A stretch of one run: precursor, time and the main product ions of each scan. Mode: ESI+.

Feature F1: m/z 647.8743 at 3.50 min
peak_mz | RA
:--- | :---
70.031 | 0.08
116.043 | 0.05
169.112 | 0.06
183.130 | 0.15
197.108 | 0.06
211.126 | 0.13
229.139 | 0.17
230.098 | 0.06
244.113 | 0.05
263.126 | 0.57
264.129 | 0.12
360.183 | 1.00
361.186 | 0.23
362.189 | 0.05
440.245 | 0.06
541.297 | 0.09
645.322 | 0.14
646.327 | 0.07

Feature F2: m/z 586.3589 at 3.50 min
peak_mz | RA
:--- | :---
70.032 | 0.15
86.065 | 0.09
120.055 | 0.06
155.059 | 0.09
183.129 | 0.44
184.133 | 0.05
211.127 | 0.54
212.130 | 0.09
217.117 | 0.08
226.139 | 0.05
245.114 | 0.08
255.099 | 0.05
263.125 | 1.00
264.129 | 0.18
324.219 | 0.09
342.230 | 0.08
360.184 | 0.06
586.358 | 0.11

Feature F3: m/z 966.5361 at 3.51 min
peak_mz | RA
:--- | :---
169.113 | 0.02
197.110 | 0.02
263.126 | 0.14
264.129 | 0.02
296.186 | 0.01
310.129 | 0.02
360.184 | 1.00
361.187 | 0.22
362.189 | 0.03
381.206 | 0.05
409.202 | 0.16
410.205 | 0.03
459.256 | 0.04
480.278 | 0.05
508.274 | 0.22
509.277 | 0.06
607.345 | 0.09
608.348 | 0.03

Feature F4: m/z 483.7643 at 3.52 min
peak_mz | RA
:--- | :---
70.032 | 0.31
140.047 | 0.20
169.113 | 0.69
185.073 | 0.14
197.110 | 0.58
263.126 | 1.00
264.128 | 0.21
296.185 | 0.63
297.189 | 0.13
310.129 | 0.23
360.184 | 0.82
361.187 | 0.19
367.263 | 0.13
381.206 | 0.28
393.244 | 0.18
395.259 | 0.55
396.262 | 0.15
409.202 | 0.38

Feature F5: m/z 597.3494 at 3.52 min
peak_mz | RA
:--- | :---
86.066 | 0.37
116.044 | 0.77
226.102 | 0.40
227.087 | 0.79
242.134 | 0.29
244.114 | 0.30
245.102 | 0.36
297.175 | 0.34
298.164 | 0.50
342.172 | 0.70
344.173 | 0.38
397.238 | 0.75
455.261 | 0.73
496.310 | 1.00
497.313 | 0.32
583.323 | 0.76
584.325 | 0.28
593.366 | 0.30

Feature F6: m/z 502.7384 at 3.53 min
peak_mz | RA
:--- | :---
70.032 | 0.12
120.055 | 0.63
229.139 | 0.18
323.158 | 0.11
349.654 | 0.10
358.660 | 0.14
371.668 | 0.09
380.674 | 0.15
396.695 | 0.14
407.188 | 0.47
407.690 | 0.23
420.199 | 0.21
429.202 | 0.78
429.703 | 0.45
430.204 | 0.13
480.725 | 0.18
481.226 | 0.11
502.738 | 1.00

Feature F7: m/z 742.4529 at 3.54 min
peak_mz | RA
:--- | :---
127.061 | 0.18
155.060 | 0.46
183.130 | 0.74
211.127 | 1.00
231.155 | 0.33
284.127 | 0.24
302.139 | 0.24
324.219 | 0.46
371.202 | 0.16
399.197 | 0.31
441.302 | 0.98
442.306 | 0.27
484.289 | 0.29
512.284 | 0.34
597.375 | 0.20
625.371 | 0.37
626.374 | 0.17
742.452 | 0.47

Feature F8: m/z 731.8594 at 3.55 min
peak_mz | RA
:--- | :---
70.032 | 0.07
166.065 | 0.10
209.075 | 0.05
217.117 | 0.14
226.139 | 0.19
245.113 | 0.04
263.125 | 1.00
264.129 | 0.18
326.161 | 0.05
340.123 | 0.09
374.163 | 0.03
389.211 | 0.03
459.202 | 0.04
487.197 | 0.04
585.337 | 0.04
588.302 | 0.03
714.384 | 0.15
715.386 | 0.06

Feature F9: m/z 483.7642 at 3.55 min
peak_mz | RA
:--- | :---
70.032 | 0.33
140.047 | 0.20
169.112 | 0.64
185.073 | 0.13
197.110 | 0.52
263.125 | 1.00
264.129 | 0.18
292.118 | 0.17
296.186 | 0.62
310.130 | 0.27
360.183 | 0.82
361.186 | 0.21
367.261 | 0.14
381.206 | 0.26
393.243 | 0.18
395.259 | 0.54
396.261 | 0.13
409.202 | 0.41

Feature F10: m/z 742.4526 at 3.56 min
peak_mz | RA
:--- | :---
127.061 | 0.20
155.059 | 0.52
169.113 | 0.32
183.130 | 0.81
211.127 | 1.00
229.139 | 0.32
231.155 | 0.32
284.127 | 0.26
302.139 | 0.22
324.219 | 0.40
399.196 | 0.27
437.198 | 0.17
441.302 | 0.77
442.306 | 0.21
484.288 | 0.24
512.284 | 0.27
625.371 | 0.30
742.451 | 0.32

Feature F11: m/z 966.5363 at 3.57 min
peak_mz | RA
:--- | :---
169.113 | 0.02
195.094 | 0.01
197.111 | 0.02
263.126 | 0.14
264.128 | 0.02
310.129 | 0.02
360.184 | 1.00
361.186 | 0.20
362.190 | 0.03
381.206 | 0.04
409.202 | 0.15
410.206 | 0.03
459.257 | 0.03
480.278 | 0.05
508.274 | 0.20
509.277 | 0.05
607.344 | 0.08
608.348 | 0.03

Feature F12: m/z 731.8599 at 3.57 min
peak_mz | RA
:--- | :---
70.032 | 0.10
120.055 | 0.05
166.065 | 0.10
169.113 | 0.09
197.110 | 0.08
209.075 | 0.05
217.117 | 0.13
226.139 | 0.24
229.140 | 0.05
245.110 | 0.06
263.125 | 1.00
264.129 | 0.17
326.161 | 0.05
340.124 | 0.09
360.183 | 0.08
389.212 | 0.04
714.384 | 0.14
715.385 | 0.07

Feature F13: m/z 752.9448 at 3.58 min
peak_mz | RA
:--- | :---
126.029 | 0.02
183.130 | 0.02
195.094 | 0.02
197.110 | 0.02
211.127 | 0.02
263.126 | 0.28
264.129 | 0.05
308.186 | 0.02
360.184 | 1.00
361.187 | 0.23
362.189 | 0.04
459.255 | 0.03
523.814 | 0.02
537.302 | 0.02
638.351 | 0.04
650.388 | 0.02
733.427 | 0.02
751.438 | 0.05

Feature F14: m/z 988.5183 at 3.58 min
peak_mz | RA
:--- | :---
70.032 | 0.04
86.065 | 0.04
183.130 | 0.04
189.069 | 0.07
211.126 | 0.05
229.140 | 0.06
263.126 | 0.10
337.216 | 0.06
360.183 | 0.16
361.189 | 0.05
365.211 | 0.12
449.234 | 0.04
473.272 | 0.07
480.280 | 0.19
481.282 | 0.05
583.320 | 0.04
736.363 | 0.07
988.518 | 1.00

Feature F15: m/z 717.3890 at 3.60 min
peak_mz | RA
:--- | :---
169.113 | 0.19
245.099 | 1.00
246.102 | 0.13
310.129 | 0.16
342.172 | 0.12
381.206 | 0.27
409.202 | 0.58
410.205 | 0.14
455.261 | 0.16
480.278 | 0.14
508.274 | 0.55
509.276 | 0.16
555.328 | 0.07
583.323 | 0.57
584.325 | 0.22
607.344 | 0.17
608.347 | 0.07
682.393 | 0.08

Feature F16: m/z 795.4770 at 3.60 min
peak_mz | RA
:--- | :---
86.065 | 0.32
183.130 | 0.28
199.090 | 0.23
211.126 | 0.42
227.086 | 0.21
231.155 | 0.78
280.153 | 0.41
308.150 | 0.21
326.161 | 0.35
393.241 | 0.29
421.240 | 0.24
439.250 | 0.29
441.302 | 0.54
478.262 | 0.21
496.273 | 0.22
680.393 | 0.24
680.894 | 0.22
795.477 | 1.00

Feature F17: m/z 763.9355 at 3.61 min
peak_mz | RA
:--- | :---
70.031 | 0.05
86.065 | 0.04
126.029 | 0.05
183.130 | 0.21
211.127 | 0.21
263.125 | 0.25
264.129 | 0.04
308.186 | 0.05
360.183 | 1.00
361.187 | 0.25
382.166 | 0.05
658.866 | 0.05
659.367 | 0.04
707.393 | 0.54
707.894 | 0.46
708.395 | 0.23
708.897 | 0.06
763.935 | 0.33

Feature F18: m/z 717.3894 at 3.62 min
peak_mz | RA
:--- | :---
169.113 | 0.19
245.099 | 1.00
246.102 | 0.13
310.129 | 0.17
342.173 | 0.12
381.206 | 0.27
409.202 | 0.56
410.206 | 0.14
455.261 | 0.17
472.289 | 0.06
480.278 | 0.15
508.274 | 0.50
509.277 | 0.16
555.328 | 0.06
583.323 | 0.54
584.325 | 0.19
607.344 | 0.15
682.393 | 0.07

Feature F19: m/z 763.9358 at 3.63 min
peak_mz | RA
:--- | :---
70.032 | 0.06
126.029 | 0.04
183.130 | 0.21
195.094 | 0.03
211.126 | 0.21
263.126 | 0.25
264.129 | 0.03
308.186 | 0.05
360.184 | 1.00
361.186 | 0.23
382.168 | 0.05
658.864 | 0.05
659.369 | 0.04
707.393 | 0.54
707.894 | 0.44
708.394 | 0.21
708.895 | 0.07
763.935 | 0.33

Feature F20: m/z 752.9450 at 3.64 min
peak_mz | RA
:--- | :---
70.032 | 0.02
126.029 | 0.02
183.130 | 0.02
195.094 | 0.03
197.110 | 0.02
211.127 | 0.02
263.126 | 0.33
264.129 | 0.05
308.186 | 0.02
360.184 | 1.00
361.187 | 0.23
362.189 | 0.03
409.239 | 0.02
459.256 | 0.03
537.301 | 0.02
638.351 | 0.04
650.388 | 0.02
751.438 | 0.05

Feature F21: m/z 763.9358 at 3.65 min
peak_mz | RA
:--- | :---
70.032 | 0.07
126.029 | 0.05
183.130 | 0.23
195.094 | 0.04
211.127 | 0.23
263.126 | 0.27
264.128 | 0.04
308.186 | 0.06
360.184 | 1.00
361.187 | 0.23
382.167 | 0.04
658.865 | 0.04
659.366 | 0.04
707.393 | 0.51
707.894 | 0.42
708.394 | 0.21
708.898 | 0.08
763.935 | 0.28

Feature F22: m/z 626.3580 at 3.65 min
peak_mz | RA
:--- | :---
70.032 | 0.11
86.066 | 0.20
183.129 | 0.14
211.126 | 0.13
229.139 | 0.06
231.154 | 0.29
332.665 | 0.07
392.205 | 0.06
406.202 | 0.07
441.301 | 0.06
454.729 | 0.15
455.231 | 0.09
510.266 | 0.05
541.005 | 0.07
567.286 | 0.08
622.031 | 0.06
623.031 | 1.00
624.034 | 0.26

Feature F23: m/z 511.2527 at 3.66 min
peak_mz | RA
:--- | :---
70.032 | 0.07
86.066 | 0.03
120.054 | 0.02
130.040 | 0.13
136.051 | 0.02
158.038 | 0.03
183.129 | 0.03
211.126 | 0.02
227.102 | 1.00
228.105 | 0.17
229.138 | 0.10
255.099 | 0.84
256.101 | 0.16
257.107 | 0.02
263.124 | 0.02
268.094 | 0.02
283.095 | 0.17
284.101 | 0.04

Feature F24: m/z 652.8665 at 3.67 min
peak_mz | RA
:--- | :---
116.044 | 0.40
169.113 | 0.53
197.110 | 0.17
226.103 | 0.18
227.087 | 0.25
292.118 | 0.16
310.129 | 0.39
342.173 | 0.41
381.206 | 0.56
409.202 | 1.00
410.205 | 0.24
455.260 | 0.43
480.278 | 0.24
508.273 | 0.73
509.277 | 0.21
583.323 | 0.66
584.326 | 0.25
607.344 | 0.20

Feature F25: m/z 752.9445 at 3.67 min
peak_mz | RA
:--- | :---
70.032 | 0.02
126.029 | 0.02
183.129 | 0.02
195.094 | 0.02
197.111 | 0.02
211.128 | 0.02
263.126 | 0.30
264.129 | 0.05
308.185 | 0.02
360.183 | 1.00
361.186 | 0.22
362.188 | 0.03
409.238 | 0.02
459.256 | 0.03
537.301 | 0.02
638.353 | 0.03
650.389 | 0.02
751.437 | 0.05

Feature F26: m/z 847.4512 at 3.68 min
peak_mz | RA
:--- | :---
166.032 | 0.12
169.113 | 0.18
279.125 | 0.14
296.185 | 0.10
310.130 | 0.15
360.184 | 0.11
381.207 | 0.28
409.202 | 0.84
410.205 | 0.20
455.260 | 0.09
480.278 | 0.24
505.231 | 0.31
508.274 | 1.00
509.276 | 0.29
583.324 | 0.37
584.326 | 0.13
607.345 | 0.42
608.347 | 0.15

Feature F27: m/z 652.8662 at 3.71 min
peak_mz | RA
:--- | :---
70.032 | 0.17
116.044 | 0.30
169.113 | 0.28
227.087 | 0.21
229.138 | 0.22
244.114 | 1.00
245.110 | 0.21
295.107 | 0.24
309.170 | 0.19
323.105 | 0.45
342.171 | 0.20
381.206 | 0.30
409.202 | 0.43
422.178 | 0.28
439.287 | 0.20
455.259 | 0.23
508.275 | 0.28
583.320 | 0.19

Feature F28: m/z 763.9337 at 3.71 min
peak_mz | RA
:--- | :---
155.059 | 0.28
183.130 | 0.39
189.068 | 1.00
211.127 | 0.41
227.086 | 0.37
229.139 | 0.53
254.136 | 0.33
263.127 | 0.48
353.210 | 0.41
360.184 | 0.95
361.187 | 0.24
424.285 | 0.29
452.280 | 0.39
489.235 | 0.33
583.320 | 0.32
707.392 | 0.33
707.891 | 0.34
763.937 | 0.26

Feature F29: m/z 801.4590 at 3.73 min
peak_mz | RA
:--- | :---
70.032 | 0.14
169.112 | 0.89
183.129 | 0.36
189.068 | 0.12
197.110 | 0.20
211.127 | 0.43
229.139 | 0.15
263.126 | 0.15
338.125 | 0.51
342.230 | 0.69
343.234 | 0.17
409.203 | 0.61
410.207 | 0.15
437.198 | 1.00
438.199 | 0.24
449.235 | 0.52
550.285 | 0.35
607.308 | 0.14

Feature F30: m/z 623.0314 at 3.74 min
peak_mz | RA
:--- | :---
189.067 | 0.04
229.139 | 0.04
289.932 | 0.06
331.945 | 0.10
351.952 | 0.06
373.959 | 0.04
393.963 | 0.21
395.959 | 0.04
413.971 | 0.13
415.966 | 0.11
455.982 | 0.15
457.979 | 0.06
475.990 | 0.19
477.985 | 0.33
540.004 | 0.91
541.006 | 0.10
558.014 | 0.28
623.031 | 1.00

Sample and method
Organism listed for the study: Skin microbe isolates
MS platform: impact HD
Medium: TSB
Extract: SPE HLB, 100% MeOH elution
Setting: human skin isolate
Material: culture extract of skin isolate
Dataset: Human Skin Microbiome Isolates
Accession: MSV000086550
